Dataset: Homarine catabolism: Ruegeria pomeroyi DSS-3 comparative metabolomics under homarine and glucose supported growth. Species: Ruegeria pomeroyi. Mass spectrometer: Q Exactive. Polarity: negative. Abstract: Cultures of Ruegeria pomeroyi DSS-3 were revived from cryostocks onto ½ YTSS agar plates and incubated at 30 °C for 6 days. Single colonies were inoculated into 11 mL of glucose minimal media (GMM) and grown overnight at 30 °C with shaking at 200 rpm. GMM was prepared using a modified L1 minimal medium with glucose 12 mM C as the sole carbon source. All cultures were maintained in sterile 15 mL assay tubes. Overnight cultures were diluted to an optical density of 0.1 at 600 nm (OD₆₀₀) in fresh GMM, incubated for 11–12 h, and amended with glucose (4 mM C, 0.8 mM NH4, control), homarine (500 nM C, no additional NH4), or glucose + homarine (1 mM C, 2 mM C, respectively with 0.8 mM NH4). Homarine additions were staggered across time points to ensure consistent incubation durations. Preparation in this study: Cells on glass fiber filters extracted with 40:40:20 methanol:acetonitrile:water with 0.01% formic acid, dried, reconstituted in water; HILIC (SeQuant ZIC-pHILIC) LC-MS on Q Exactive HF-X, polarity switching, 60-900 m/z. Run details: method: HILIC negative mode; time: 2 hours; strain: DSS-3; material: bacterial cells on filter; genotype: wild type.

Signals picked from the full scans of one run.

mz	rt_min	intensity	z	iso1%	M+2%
121.051	3.09	2.7e5	-	-	-
163.062	3.09	2.1e5	-	-	-
147.067	3.09	1.6e5	-	-	-
118.040	3.09	1.6e5	-	-	-
66.009	3.09	1.5e5	-	-	-
124.051	3.09	1.5e5	-	-	-
108.019	3.09	1.2e5	-	-	-
162.066	3.09	1.0e5	-	-	-
90.009	3.09	7.8e4	-	-	-
67.029	3.09	7.6e4	-	-	-
137.035	3.09	6.8e4	-	-	-
152.046	3.09	5.1e4	-	-	-
133.040	3.09	4.8e4	-	-	-
174.078	3.09	4.8e4	-	-	-
123.066	3.09	4.3e4	-	-	-
187.062	3.09	4.1e4	-	-	-
85.998	3.11	4.3e4	-	-	-
134.972	3.11	3.8e4	-	-	-
215.056	3.12	3.6e4	-	-	-
61.017	3.14	1.0e5	-	-	-
170.996	3.15	6.6e4	-	-	-
130.057	3.15	4.3e4	-	-	-
136.990	3.19	1.2e5	-	-	-
61.004	3.20	5.2e4	-	-	-
157.011	3.20	4.6e4	-	-	-
336.899	3.22	4.8e4	-	-	-
258.921	3.23	5.4e4	-	-	-
80.916	3.23	4.1e4	-	-	-
78.918	3.23	3.8e4	-	-	-
146.024	3.25	4.0e4	-	-	-
95.975	3.26	5.9e4	-	-	-
226.891	3.26	4.3e4	-	-	-
243.018	3.26	4.0e4	-	-	-
93.008	3.28	9.0e4	-	-	-
190.073	3.28	3.7e4	-	-	-
194.939	3.30	1.2e5	-	-	-
94.029	3.30	4.5e4	-	-	-
206.163	3.30	4.2e4	-	-	-
123.019	3.31	5.0e4	-	-	-
61.026	3.31	3.6e4	-	-	-
61.026	3.33	5.6e4	-	-	-
76.987	3.33	5.2e4	-	-	-
115.006	3.33	5.0e4	-	-	-
171.102	3.33	4.9e4	-	-	-
61.017	3.34	1.3e5	-	-	-
114.933	3.34	4.3e4	-	-	-
116.034	3.34	3.5e4	-	-	-
214.080	3.36	1.5e5	-	-	-
164.034	3.36	4.2e4	-	-	-
85.039	3.37	5.0e4	-	-	-
134.046	3.37	4.0e4	-	-	-
213.074	3.41	1.6e5	-	-	-
119.024	3.41	4.5e4	-	-	-
212.132	3.41	3.6e4	-	-	-
194.905	3.44	2.7e5	-	-	-
61.017	3.44	1.2e5	-	-	-
69.008	3.44	6.7e4	-	-	-
198.078	3.44	5.7e4	-	-	-
61.004	3.44	5.0e4	-	-	-
336.899	3.44	4.7e4	-	-	-
129.055	3.45	5.7e4	-	-	-
135.067	3.47	1.4e5	-	-	-
66.008	3.47	1.1e5	-	-	-
85.998	3.47	5.7e4	-	-	-
189.077	3.47	4.7e4	-	-	-
233.924	3.47	4.2e4	-	-	-
234.932	3.47	3.8e4	-	-	-
146.035	3.47	3.7e4	-	-	-
165.077	3.47	3.7e4	-	-	-
169.069	3.50	1.4e5	-	-	-
61.036	3.50	9.1e4	-	-	-
165.019	3.52	4.1e4	-	-	-
474.286	3.52	4.0e4	-	-	-
96.976	3.53	3.6e5	-	-	-
122.024	3.53	2.2e5	-	-	-
226.887	3.53	4.9e4	-	-	-
71.013	3.53	3.7e4	-	-	-
214.081	3.55	1.1e5	-	-	-
221.154	3.55	9.3e4	-	-	-
155.946	3.55	6.8e4	-	-	-
160.972	3.56	7.2e4	-	-	-
156.996	3.56	5.9e4	-	-	-
188.002	3.56	4.2e4	-	-	-
119.060	3.56	4.0e4	-	-	-
141.074	3.58	3.8e4	-	-	-
150.988	3.59	4.0e4	-	-	-
95.975	3.63	8.1e4	-	-	-
248.080	3.63	5.3e4	-	-	-
96.976	3.66	3.6e5	-	-	-
195.905	3.66	6.9e4	-	-	-
150.055	3.66	4.4e4	-	-	-
187.062	3.66	4.0e4	-	-	-
102.055	3.67	1.4e5	-	-	-
337.331	3.67	4.2e4	-	-	-
168.066	3.69	1.6e5	-	-	-
61.036	3.69	9.7e4	-	-	-
107.037	3.69	5.8e4	-	-	-
116.024	3.69	5.8e4	-	-	-
135.055	3.69	4.5e4	-	-	-
98.035	3.69	4.3e4	-	-	-
